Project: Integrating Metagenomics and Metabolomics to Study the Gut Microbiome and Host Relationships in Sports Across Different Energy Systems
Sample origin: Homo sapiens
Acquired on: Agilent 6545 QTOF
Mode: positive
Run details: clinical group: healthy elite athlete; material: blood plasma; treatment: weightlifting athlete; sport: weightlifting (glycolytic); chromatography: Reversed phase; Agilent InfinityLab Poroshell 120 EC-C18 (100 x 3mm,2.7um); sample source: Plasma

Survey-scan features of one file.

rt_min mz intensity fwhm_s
17.11 867.372 5.0e3 4
17.11 1068.702 4.4e3 4
17.11 667.185 4.3e3 4
17.11 271.145 4.1e3 4
17.11 606.244 3.6e3 6
17.14 1015.771 3.5e3 53
17.14 988.252 2.4e3 54
17.16 462.415 7.0e3 5
17.16 445.389 6.7e3 4
17.16 764.594 3.9e3 26
17.16 467.372 3.0e3 4
17.16 626.217 2.8e3 5
17.16 857.587 2.7e3 15
17.16 282.052 2.0e3 8
17.16 796.736 1.8e3 24
17.17 711.543 7.4e3 12
17.17 837.620 7.2e3 160
17.17 725.557 6.4e3 7
17.17 523.437 6.3e3 6
17.17 888.803 5.5e3 44
17.17 401.363 4.5e3 6
17.17 553.484 4.5e3 6
17.17 833.643 4.3e3 13
17.17 223.064 4.0e3 8
17.17 848.772 3.8e3 51
17.17 563.430 3.7e3 16
17.17 545.418 3.7e3 6
17.17 824.649 3.0e3 177
17.17 822.756 2.9e3 71
17.17 102.092 2.9e3 22
17.17 816.638 2.8e3 75
17.17 221.085 2.8e3 26
17.17 383.331 2.8e3 14
17.17 878.478 2.7e3 77
17.17 835.662 2.7e3 47
17.17 859.604 2.6e3 29
17.17 830.617 2.6e3 12
17.17 599.462 2.5e3 13
17.17 778.694 2.4e3 11
17.17 791.624 2.4e3 40
17.17 942.343 2.4e3 38
17.17 575.498 2.4e3 6
17.17 848.649 2.2e3 22
17.17 535.472 2.2e3 6
17.17 600.469 2.2e3 39
17.17 928.479 2.2e3 18
17.17 844.526 2.1e3 12
17.17 420.320 2.1e3 10
17.17 868.515 2.1e3 48
17.17 699.598 1.9e3 50
17.19 908.508 8.0e3 73
17.19 789.562 7.4e3 6
17.19 797.588 6.7e3 18
17.19 798.607 5.9e3 22
17.19 747.573 4.4e3 125
17.19 597.450 4.3e3 6
17.19 557.457 4.2e3 5
17.19 802.579 2.8e3 6
17.19 860.618 2.7e3 19
17.19 840.587 2.6e3 10
17.19 721.586 2.6e3 59
17.19 854.626 2.5e3 10
17.19 900.803 2.5e3 66
17.19 824.612 2.5e3 31
17.19 794.514 2.5e3 20
17.19 842.606 2.3e3 5
17.19 849.556 2.1e3 8
17.19 589.445 2.0e3 7
17.19 890.501 2.0e3 18
17.19 559.515 2.0e3 6
17.19 767.699 2.0e3 14
17.21 798.633 4.5e3 33
17.21 1074.307 3.9e3 61
17.21 723.510 3.5e3 104
17.21 932.507 3.0e3 189
17.21 402.359 2.8e3 70
17.21 163.148 2.6e3 13
17.21 826.556 2.3e3 9
17.21 874.787 2.3e3 38
17.21 741.554 2.3e3 12
17.21 753.563 2.1e3 12
17.21 600.464 2.1e3 10
17.21 754.656 1.7e3 21
17.21 930.492 1.5e3 9
17.21 879.464 1.5e3 10
17.22 299.351 6.1e3 47
17.22 883.496 5.9e3 68
17.22 537.537 5.6e3 21
17.22 1014.766 4.2e3 63
17.22 298.366 2.9e3 10
17.22 950.477 2.5e3 84
17.22 748.531 2.3e3 27
17.22 445.369 2.2e3 14
17.22 740.640 2.2e3 67
17.24 297.243 4.1e3 16
17.24 886.525 3.1e3 71
17.24 591.430 2.6e3 19
17.24 792.668 2.5e3 21
17.24 976.494 2.0e3 21
17.24 135.117 1.7e3 9
17.26 305.304 4.8e3 157
17.26 758.222 4.2e3 49
17.26 767.656 3.7e3 31
17.26 1072.309 3.5e3 55
17.26 279.094 2.7e3 101
17.26 898.462 2.7e3 23
17.26 799.630 2.4e3 12
17.26 1054.297 2.1e3 51
17.27 563.468 6.7e3 18
17.27 855.576 6.7e3 22
17.27 333.335 4.2e3 72
17.27 910.518 2.6e3 116
17.27 1036.778 2.6e3 64
17.27 664.625 2.4e3 16
17.27 933.511 2.1e3 28
17.27 824.770 2.1e3 27
17.27 850.666 1.8e3 19
17.27 1016.273 1.8e3 15
17.27 888.485 1.7e3 15
17.27 601.480 1.6e3 27
17.29 430.388 2.9e3 45
17.29 942.676 2.7e3 21
17.29 740.556 2.6e3 18
17.29 913.326 2.4e3 31
17.29 928.001 1.9e3 37
17.29 953.712 1.7e3 9
17.29 393.321 1.7e3 27
17.29 717.566 1.5e3 10
17.29 811.467 1.4e3 9
17.31 907.496 4.1e3 43
17.31 1073.309 3.9e3 50
17.31 573.450 2.4e3 18
17.31 890.805 1.8e3 17
17.32 586.453 4.3e3 40
17.32 854.655 3.2e3 20
17.32 924.349 2.7e3 28
17.32 993.254 2.3e3 18
17.32 898.652 2.0e3 18
17.32 549.452 1.9e3 14
17.34 93.034 6.0e3 4
17.34 630.479 4.3e3 156
17.35 746.603 8.2e3 14
17.35 568.429 7.4e3 5
17.35 516.424 4.8e3 16
17.35 279.160 4.7e3 4
17.35 551.469 3.6e3 8
17.35 271.320 3.1e3 106
17.35 577.520 2.6e3 8
17.35 726.552 2.2e3 4
17.35 227.201 1.6e3 8
17.35 326.398 1.5e3 8
17.37 746.570 7.1e3 14
17.37 864.488 4.4e3 38
17.37 405.374 3.3e3 16
17.37 728.565 3.0e3 18
17.37 616.463 2.2e3 13
17.37 355.285 2.0e3 7
17.37 800.532 1.4e3 10
17.39 925.289 8.3e3 59
17.39 521.119 5.7e3 4
17.39 635.458 4.0e3 103
17.39 612.519 3.8e3 7
17.39 753.580 2.2e3 8
17.39 503.108 2.1e3 8
17.39 774.650 1.9e3 14
17.40 101.060 6.0e3 5
17.40 766.656 5.4e3 17
17.40 111.044 5.3e3 4
17.40 371.317 5.2e3 4
17.40 1015.268 4.5e3 64
17.40 393.298 4.2e3 7
17.40 283.264 2.3e3 29
17.42 601.528 3.1e3 12
17.42 726.565 2.4e3 11
17.42 826.565 1.9e3 9
17.42 825.618 1.6e3 6
17.42 863.792 1.5e3 16
17.44 772.619 8.7e3 8
17.44 1037.782 2.6e3 29
17.44 912.991 2.5e3 64
17.44 728.525 2.4e3 20
17.44 974.477 2.1e3 14
17.44 587.457 1.7e3 6
17.44 280.236 1.6e3 4
17.45 674.507 3.2e3 36
17.45 928.691 2.5e3 5
17.45 765.555 2.3e3 10
17.45 748.579 2.3e3 59
17.45 842.617 2.2e3 16
17.45 840.634 2.0e3 23
17.45 312.362 1.8e3 5
17.47 906.491 7.7e3 43
17.47 866.500 2.6e3 62
17.47 862.786 2.6e3 58
17.47 921.459 2.5e3 51
17.47 792.662 2.2e3 13
17.47 373.099 1.9e3 9
17.47 983.394 1.4e3 9
17.49 706.586 3.0e3 25
17.49 794.720 2.5e3 37
